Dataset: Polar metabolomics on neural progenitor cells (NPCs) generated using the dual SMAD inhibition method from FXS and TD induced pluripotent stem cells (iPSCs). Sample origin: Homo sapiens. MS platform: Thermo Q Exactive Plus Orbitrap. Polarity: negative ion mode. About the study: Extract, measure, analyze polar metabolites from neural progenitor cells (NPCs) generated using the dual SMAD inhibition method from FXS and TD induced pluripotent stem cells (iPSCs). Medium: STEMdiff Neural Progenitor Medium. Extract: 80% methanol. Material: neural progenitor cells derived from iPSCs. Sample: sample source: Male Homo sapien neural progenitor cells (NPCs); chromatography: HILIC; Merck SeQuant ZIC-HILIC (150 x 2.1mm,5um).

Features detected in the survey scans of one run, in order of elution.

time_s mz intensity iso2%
360 280.096 1.4e5 -
360 241.120 1.4e5 -
360 171.102 1.3e5 -
360 265.084 1.3e5 -
360 103.029 1.2e5 -
360 112.998 1.2e5 -
360 254.116 1.2e5 -
361 242.078 4.7e5 -
364 182.963 1.8e5 -
367 122.032 1.5e5 -
367 206.046 1.2e5 -
367 146.024 1.2e5 -
368 108.995 4.2e5 -
368 130.050 1.6e5 -
371 133.040 1.1e6 -
371 116.024 1.1e6 -
371 213.089 1.0e6 -
371 200.094 9.6e5 -
371 225.089 9.2e5 -
371 138.030 9.2e5 -
371 120.019 8.8e5 -
371 165.077 8.6e5 -
371 117.019 8.3e5 -
371 191.057 8.1e5 -
371 183.067 8.0e5 -
371 174.066 7.5e5 -
371 203.093 7.5e5 -
371 164.082 7.4e5 -
371 113.034 7.4e5 -
371 185.083 7.3e5 -
371 191.093 7.2e5 -
371 156.056 7.0e5 -
371 162.078 6.9e5 -
371 119.060 6.8e5 -
371 147.030 6.8e5 -
371 151.050 6.6e5 -
371 127.050 6.6e5 -
371 211.073 6.4e5 -
371 205.073 6.4e5 -
371 155.035 6.2e5 -
